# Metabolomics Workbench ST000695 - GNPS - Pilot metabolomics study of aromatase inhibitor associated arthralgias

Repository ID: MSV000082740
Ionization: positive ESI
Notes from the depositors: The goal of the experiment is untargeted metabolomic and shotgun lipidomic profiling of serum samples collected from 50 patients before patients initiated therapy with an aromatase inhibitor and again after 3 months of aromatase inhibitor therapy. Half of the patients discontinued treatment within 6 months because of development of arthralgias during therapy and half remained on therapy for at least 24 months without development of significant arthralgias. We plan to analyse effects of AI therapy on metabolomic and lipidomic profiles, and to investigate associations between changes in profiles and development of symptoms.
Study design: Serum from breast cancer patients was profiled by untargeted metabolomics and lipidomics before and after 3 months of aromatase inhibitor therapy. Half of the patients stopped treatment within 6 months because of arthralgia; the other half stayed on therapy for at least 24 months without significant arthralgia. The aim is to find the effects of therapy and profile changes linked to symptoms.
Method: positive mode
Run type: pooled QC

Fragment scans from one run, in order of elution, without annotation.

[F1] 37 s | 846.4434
m/z          intensité
119.0860     13
135.0808     5
281.1392     12
295.1183     3
397.2011     3
415.2104     100
432.2372     40
846.4407     14

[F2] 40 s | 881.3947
m/z          intensité
415.2144     2
437.1929     33
449.2431     3
467.1946     100
881.3981     18

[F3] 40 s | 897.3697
m/z          intensité
453.1672     100
483.1681     63
897.3676     13

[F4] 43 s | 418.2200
m/z          intensité
119.0861     75
120.0885     60
121.0931     18
133.0649     11
135.0812     7
136.0833     5
249.1141     10
267.1191     5
401.2000     6
418.2226     100

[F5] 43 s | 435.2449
m/z          intensité
119.0856     27
120.0893     25
121.0921     6
135.0800     10
136.0848     10
137.0863     4
229.0020     6
284.1481     5
418.2210     100
435.2482     12

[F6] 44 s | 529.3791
m/z          intensité
89.0612      8
119.0893     9
133.0903     6
145.1218     8
327.2097     11
415.2130     10
416.2136     8
469.1438     8
520.8660     21
529.3830     100

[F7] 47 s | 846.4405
m/z          intensité
119.0862     11
135.0811     3
281.1391     8
415.2115     100
432.2387     31
846.4439     10

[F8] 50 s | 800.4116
m/z          intensité
119.0864     10
135.0814     3
281.1387     6
313.1203     13
369.1836     56
386.2116     23
415.2124     100
432.2407     26
800.4152     17

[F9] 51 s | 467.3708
m/z          intensité
195.0368     29
195.1124     33
394.0960     73
413.3503     43
414.3426     32
431.3395     33
449.3391     33
450.1262     33
450.1594     78
450.2086     100

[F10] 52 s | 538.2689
m/z          intensité
119.0902     7
275.0664     5
331.1334     23
377.0961     4
387.1909     15
395.1013     21
433.1505     14
451.1642     76
493.2166     37
538.2712     100

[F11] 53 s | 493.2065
m/z          intensité
175.0158     9
195.0368     8
331.1336     36
377.0923     11
387.1935     23
395.1056     39
433.1495     20
451.1662     100
484.3521     20
493.2103     88

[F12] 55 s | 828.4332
m/z          intensité
119.0864     16
247.1340     3
263.1291     12
281.1383     4
397.2025     85
414.2290     100
415.2137     35
432.2414     9
460.2669     34
828.4368     14

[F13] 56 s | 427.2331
m/z          intensité
59.0636      38
119.0869     2
133.0857     2
283.1746     5
363.3372     2
391.3173     2
409.3216     2
410.2645     2
410.3214     14
427.2375     100

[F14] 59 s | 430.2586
m/z          intensité
119.0844     4
133.0650     100
134.1049     4
233.1166     4
251.1289     97
279.1230     12
385.1999     20
395.1928     3
413.1980     20
430.2618     69

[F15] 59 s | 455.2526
m/z          intensité
59.0634      21
119.0861     1
274.9313     1
455.2563     100

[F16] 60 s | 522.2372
m/z          intensité
260.9927     5
337.0229     13
393.0866     40
449.1497     100
466.1733     2
505.2171     12
522.2395     14

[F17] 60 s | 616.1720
m/z          intensité
133.0839     4
147.0971     2
230.2506     4
433.1526     5
459.2719     3
465.1885     4
557.1551     12
557.1782     3
599.4256     7
616.1760     100

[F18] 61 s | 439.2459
m/z          intensité
119.0851     84
239.1556     30
240.1483     100
261.1161     77
297.1836     25
353.2339     27
353.2538     72
403.3280     48
422.1967     39
439.2497     60

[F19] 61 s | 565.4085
m/z          intensité
59.0635      11
191.1279     8
195.0355     11
371.0507     17
449.1447     11
505.3278     12
506.2245     10
509.2180     29
556.8944     20
565.4100     100

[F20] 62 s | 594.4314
m/z          intensité
175.1400     4
195.0356     11
203.1673     5
205.1388     4
467.1585     9
558.3745     4
577.2719     15
585.9163     22
586.4207     4
594.4296     100

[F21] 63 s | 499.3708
m/z          intensité
119.0869     13
159.1410     9
161.1198     11
203.1631     11
205.1453     12
373.9715     28
377.2003     10
421.3027     11
490.8593     64
499.3699     100

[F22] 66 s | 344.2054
m/z          intensité
129.0723     3
153.0740     4
157.0983     10
215.0270     7
251.0445     10
266.1593     5
326.2386     7
326.2564     4
327.0773     100
344.2047     29

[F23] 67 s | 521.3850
m/z          intensité
59.0550      4
59.0669      2
133.0866     7
159.1526     4
203.1539     4
502.6132     6
504.2345     100
504.2648     6
512.8692     13
521.3830     19

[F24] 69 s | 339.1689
m/z          intensité
98.9766      54
129.0695     31
147.1112     11
158.9971     95
174.9422     16
219.0178     33
219.0346     13
219.0520     22
227.0507     100
283.1076     81

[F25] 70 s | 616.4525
m/z          intensité
89.0609      3
133.0845     4
185.1820     3
459.2777     6
465.1787     3
498.1475     4
557.1559     20
599.4399     9
607.9399     3
616.4548     100

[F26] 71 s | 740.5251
m/z          intensité
59.0532      2
133.0830     2
159.1375     2
274.2774     5
327.0742     11
344.1965     5
358.2171     13
442.2636     6
678.3307     3
740.5264     100

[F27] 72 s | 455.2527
m/z          intensité
59.0625      89
391.3564     3
401.3343     3
419.3516     4
437.3636     2
455.2533     100

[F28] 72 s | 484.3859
m/z          intensité
133.0838     14
177.1110     12
389.3403     14
403.3541     24
413.3444     20
421.3621     14
431.3539     39
449.3646     37
467.3646     76
484.3887     100

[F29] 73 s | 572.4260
m/z          intensité
89.0636      5
133.0879     4
177.1172     5
263.2029     5
273.2358     4
274.2770     10
537.4029     4
555.4095     20
563.9070     19
572.4283     100

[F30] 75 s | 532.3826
m/z          intensité
133.0908     16
233.1909     17
262.1740     20
277.2117     16
321.2448     14
403.2408     42
473.2153     27
497.2118     16
514.3781     20
515.3540     100

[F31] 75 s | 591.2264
m/z          intensité
59.0608      3
116.9680     9
134.9803     3
195.0362     100
408.2662     3
531.3281     3
532.2466     12
533.3481     3
574.2236     5
591.2283     17

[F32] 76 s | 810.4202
m/z          intensité
263.1282     6
397.2016     100
414.2306     5
557.1600     3
616.1757     88
793.5349     5
810.4131     6

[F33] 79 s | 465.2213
m/z          intensité
59.0636      2
161.0442     3
391.1064     1
392.1006     1
392.1174     1
405.1674     52
429.3267     5
447.3502     4
448.1732     16
465.2277     100

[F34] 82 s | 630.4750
m/z          intensité
89.0600      3
133.0866     4
279.2271     3
459.2823     10
572.3347     12
597.2574     3
613.4368     6
613.4644     5
621.9467     3
630.4742     100

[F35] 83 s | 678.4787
m/z          intensité
177.1107     2
247.2100     2
291.2333     5
502.2547     2
558.2947     3
618.1763     4
618.2064     3
618.3079     22
661.4590     16
678.4752     100

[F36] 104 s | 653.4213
m/z          intensité
104.1080     13
262.0854     6
496.3406     20
518.3271     10
526.3053     100
534.2819     10
577.1644     15
594.3120     27
636.2342     8
653.4128     38

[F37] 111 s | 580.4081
m/z          intensité
104.1076     3
184.0731     13
497.0923     10
504.3432     8
522.3557     100
539.1392     10
580.4072     11

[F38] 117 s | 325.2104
m/z          intensité
59.0669      1
116.0810     1
180.1744     4
196.0562     1
208.1646     12
280.0936     2
308.1661     5
308.2655     7
325.2122     100

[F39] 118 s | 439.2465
m/z          intensité
135.0795     3
207.1015     2
319.1950     100
320.1978     2
337.2065     15
379.2160     16
439.2499     18

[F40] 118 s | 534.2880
m/z          intensité
119.0870     31
133.0648     4
249.1151     4
263.1274     7
383.1844     6
397.1646     4
397.1980     5
475.2715     4
517.2590     100
534.2812     22

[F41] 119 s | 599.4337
m/z          intensité
59.0625      2
319.1956     100
337.2067     13
364.1838     2
470.2293     3
526.2862     5
599.4302     71

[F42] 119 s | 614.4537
m/z          intensité
89.0615      9
133.0867     25
177.1125     15
221.1401     5
265.1655     3
309.1942     2
327.2025     3
371.2265     6
415.2548     100
597.4562     13

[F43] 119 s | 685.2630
m/z          intensité
116.9670     8
134.9783     5
152.9891     3
195.0364     100
197.0505     2
229.0037     3
435.1697     7
619.4164     7
685.2563     62

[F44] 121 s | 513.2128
m/z          intensité
184.0732     3
457.1521     100
513.2169     40

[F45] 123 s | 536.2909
m/z          intensité
117.0081     4
147.0199     4
165.0284     5
183.0405     9
229.0027     29
379.1135     9
435.1713     100
491.2297     22
491.2544     5
536.2902     16

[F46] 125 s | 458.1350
m/z          intensité
255.0604     2
301.0221     8
361.0465     4
371.0681     9
401.0781     83
417.1132     30
419.0955     4
435.1172     28
445.1149     20
458.1368     100

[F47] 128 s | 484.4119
m/z          intensité
89.0613      7
133.0850     7
134.0887     3
177.1120     4
178.1168     3
283.1746     15
284.1784     25
285.1797     30
467.3831     20
484.4112     100

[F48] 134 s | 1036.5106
m/z          intensité
119.0846     3
263.1258     2
307.1180     2
397.2011     6
411.1793     3
531.2744     100
548.3013     35
1036.5092    27

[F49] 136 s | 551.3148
m/z          intensité
119.0863     20
120.0887     12
133.0642     4
295.1935     50
313.2047     12
399.2093     5
400.2126     7
533.2291     4
534.2811     100
551.3135     7

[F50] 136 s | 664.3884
m/z          intensité
184.0724     7
295.1183     8
379.0696     6
517.2249     16
527.2974     6
531.2736     8
535.2248     18
647.2113     33
647.3574     71
664.3808     100

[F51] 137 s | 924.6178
m/z          intensité
195.1221     29
377.3245     61
394.3505     100
531.2690     4
548.3040     2
651.4042     2
847.6201     3
924.6141     14

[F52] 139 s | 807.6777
m/z          intensité
295.1939     46
313.2041     15
489.2265     6
490.2394     6
491.2337     10
551.4354     100
569.4427     8
687.3544     12
747.4656     6
807.6699     46

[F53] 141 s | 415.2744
m/z          intensité
119.0851     8
294.2594     3
295.1954     100
313.2061     20
331.2158     4
355.2141     22
373.2270     6

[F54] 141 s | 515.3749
m/z          intensité
59.0652      9
217.0170     7
247.1635     16
265.1767     21
273.1840     12
395.1757     7
411.1812     6
429.1825     6
480.2861     6
515.3705     100

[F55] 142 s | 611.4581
m/z          intensité
279.2318     12
280.2375     14
295.1939     100
313.2068     35
355.2139     9
491.2333     9
551.4360     86
558.4608     27
576.4670     61
594.4739     44

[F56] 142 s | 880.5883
m/z          intensité
119.0872     8
151.0966     6
333.2984     10
350.3274     16
411.1810     4
531.2744     100
548.2965     42
820.5458     7
820.5842     4
880.5970     16

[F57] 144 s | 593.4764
m/z          intensité
195.0333     10
473.1537     6
473.2408     7
540.4467     12
557.4546     11
558.4595     43
575.4565     18
575.4754     10
576.4642     19
593.4718     100

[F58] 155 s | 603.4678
m/z          intensité
321.2103     100
339.2213     22
603.4651     84

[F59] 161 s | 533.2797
m/z          intensité
119.0845     21
120.0880     14
133.0634     5
195.0309     2
308.1176     4
398.2114     3
399.2126     6
412.1779     10
413.1898     5
533.2767     100

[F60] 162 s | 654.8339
m/z          intensité
337.0235     8
393.0864     8
469.1161     4
525.1797     22
526.1832     6
581.2417     71
582.2460     27
637.3035     100
638.3091     71

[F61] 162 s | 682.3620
m/z          intensité
337.0215     1
393.0822     1
525.1799     3
581.2418     13
637.3024     23
680.1728     1
682.3636     100

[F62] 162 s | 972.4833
m/z          intensité
525.1796     2
581.2421     17
637.3041     100
638.3093     4
654.3311     27
972.4829     15

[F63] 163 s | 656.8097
m/z          intensité
526.1841     5
527.1871     10
581.2422     9
582.2421     10
583.2480     42
584.2518     4
637.3052     23
639.3128     100
640.3144     10
656.8127     5

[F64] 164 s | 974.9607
m/z          intensité
581.2408     14
637.3047     100
638.3057     24
639.3104     18
640.3092     9
654.3298     16
655.3286     5
659.2861     69
966.4504     5
974.9606     60

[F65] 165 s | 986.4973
m/z          intensité
525.1883     3
581.2420     15
637.3028     100
638.2924     3
654.3323     18
659.2875     4
660.2936     2
675.2664     2
682.3607     92
986.4988     25

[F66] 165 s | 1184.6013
m/z          intensité
119.0856     2
397.2015     5
411.1821     2
531.2742     100
548.3009     8
637.3017     11
654.3319     3
1184.5989    36

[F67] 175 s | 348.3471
m/z          intensité
113.0602     28
133.0633     9
239.2336     11
313.1694     4
313.2358     3
313.2736     24
331.0064     7
331.1717     6
331.2789     18
348.3477     100

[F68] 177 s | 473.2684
m/z          intensité
59.0624      21
116.9688     3
146.0991     1
195.0358     14
237.0781     1
237.0881     2
279.0907     14
305.1893     2
306.1988     5
473.2653     100

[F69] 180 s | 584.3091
m/z          intensité
107.0489     3
159.0809     24
175.0152     5
195.0386     2
231.0788     4
253.1214     3
483.1902     16
539.2549     94
567.4600     6
584.3123     100

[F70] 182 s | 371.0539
m/z          intensité
59.0630      26
116.9685     43
134.9776     17
195.0351     50
266.9957     14
268.9539     23
310.9715     13
329.0031     23
355.0711     34
371.0587     100

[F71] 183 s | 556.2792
m/z          intensité
159.0802     16
175.0159     4
231.0777     4
357.0693     11
371.1048     5
372.1019     5
373.0999     16
483.1904     8
539.2526     100
556.2767     12

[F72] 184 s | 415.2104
m/z          intensité
119.0861     30
135.0837     3
190.9089     4
232.9826     3
295.1956     8
355.0240     4
398.1974     3
398.2580     7
398.3338     5
415.2089     100

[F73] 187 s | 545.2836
m/z          intensité
165.0315     5
183.0425     17
229.0033     33
379.1098     11
417.1619     2
435.1688     100
545.2809     38

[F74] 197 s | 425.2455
m/z          intensité
158.9766     14
172.9882     12
187.0089     14
324.2271     37
343.1966     100
361.2062     14
365.2015     11
367.2879     10
384.2148     12
384.2454     16

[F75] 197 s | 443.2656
m/z          intensité
309.2112     30
323.2253     100
327.2235     3
341.2366     25
383.2480     24
383.2791     3
401.2422     3
426.3141     5
443.2641     30

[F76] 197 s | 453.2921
m/z          intensité
217.0235     20
259.0688     19
327.2837     100
327.3105     4
435.2778     4
435.2946     22
453.2929     5

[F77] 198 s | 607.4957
m/z          intensité
217.0180     2
323.2261     100
341.2366     30
413.2624     8
487.2116     9
529.2357     2
572.4508     6
590.4669     2
607.4957     80

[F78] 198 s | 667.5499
m/z          intensité
309.2119     33
323.2247     100
327.2203     7
341.2364     30
383.2423     14
383.2737     3
605.5660     3
607.4911     78
625.5166     6
650.4371     4

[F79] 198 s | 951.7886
m/z          intensité
309.2098     4
323.2258     6
607.4946     12
667.5165     100
891.7643     6
951.7856     19

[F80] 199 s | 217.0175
m/z          intensité
55.0231      3
55.0571      5
98.9755      4
111.0448     7
137.0570     2
155.0696     14
173.0805     10
175.9845     3
200.1647     3
217.0200     100

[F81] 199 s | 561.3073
m/z          intensité
217.0179     100
367.2792     8
434.1463     4
501.2818     12
519.2758     2
561.3093     54

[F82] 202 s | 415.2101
m/z          intensité
116.9661     1
119.0846     13
135.0825     4
193.1903     2
277.1099     3
301.1359     1
303.0858     18
398.2348     7
415.2091     100

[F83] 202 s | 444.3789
m/z          intensité
59.0633      60
250.1821     3
310.2134     7
323.2243     4
324.2260     8
341.2354     2
342.2503     3
384.2507     6
399.2527     4
444.3814     100

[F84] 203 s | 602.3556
m/z          intensité
217.0179     13
219.1701     3
220.1654     3
221.1740     8
250.1787     12
384.1866     4
408.3138     14
482.2110     7
584.4489     3
602.3517     100

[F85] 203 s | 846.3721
m/z          intensité
119.0860     6
133.0632     3
263.1285     4
279.1235     10
551.2289     18
623.1690     2
695.2437     2
695.2719     4
829.3425     100
846.3687     65

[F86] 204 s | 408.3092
m/z          intensité
81.0185      19
149.0242     20
164.1049     14
221.1748     81
250.1757     100
266.1759     30
362.3001     34
367.2129     13
391.3429     25
408.3046     56

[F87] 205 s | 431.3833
m/z          intensité
116.9694     8
161.0404     6
195.0358     41
227.1692     7
228.1914     10
237.0841     63
244.1930     16
244.2491     6
244.2603     7
431.3836     100

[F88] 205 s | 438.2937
m/z          intensité
89.0599      5
112.9999     11
133.0875     4
149.0265     4
169.0263     68
195.0381     7
239.1493     27
403.3398     5
421.2727     100
421.3490     9

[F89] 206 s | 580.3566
m/z          intensité
116.9691     10
184.0720     9
195.0362     100
524.3513     3
524.3774     22
562.4888     3
563.3778     2
580.3647     27

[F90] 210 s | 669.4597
m/z          intensité
195.0392     6
627.1730     7
628.1413     2
628.1779     23
637.3071     3
637.3552     2
652.3616     7
652.3789     7
667.7308     2
669.4609     100

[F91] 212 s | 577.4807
m/z          intensité
119.0845     30
120.0926     10
195.0357     15
391.3434     9
398.2082     20
405.3743     16
532.2823     97
541.4767     31
559.4775     73
577.4771     100

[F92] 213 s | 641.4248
m/z          intensité
59.0628      3
111.0949     4
219.1737     100
583.4119     7
624.3764     3

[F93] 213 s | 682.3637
m/z          intensité
237.1576     3
353.1872     7
531.2772     3
581.2374     3
581.2894     3
637.3027     4
637.3393     29
665.3369     6
665.3574     8
682.3727     100

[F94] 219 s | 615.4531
m/z          intensité
195.0391     4
282.2548     7
319.2284     5
495.2418     5
562.4830     4
580.5178     4
598.5092     7
606.9149     4
606.9512     6
615.4596     100

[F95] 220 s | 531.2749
m/z          intensité
119.0854     44
133.0643     12
235.1457     3
243.0987     3
263.1270     2
307.1192     3
390.9796     2
397.2019     8
411.1822     5
531.2749     100

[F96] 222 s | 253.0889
m/z          intensité
59.0631      37
88.9387      3
114.9535     3
116.9682     59
134.9796     9
152.9863     4
195.0358     100
253.0883     14

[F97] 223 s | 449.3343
m/z          intensité
59.0632      100
238.9561     2
255.1770     13
431.3970     8
432.3620     8

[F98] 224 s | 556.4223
m/z          intensité
87.0447      2
133.0634     4
177.0902     51
371.2084     13
371.2331     4
373.0971     3
405.2038     2
539.2750     5
539.3888     3
556.4263     100

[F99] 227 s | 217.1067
m/z          intensité
55.0578      11
83.0518      15
113.0615     10
115.9675     14
127.0743     11
155.0705     32
157.9707     10
173.0831     41
175.9899     8
217.1103     100

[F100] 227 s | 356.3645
m/z          intensité
59.0640      100
123.1131     3
253.1400     27
298.3067     3
298.3217     8
339.2016     19
339.3439     5
356.3618     56
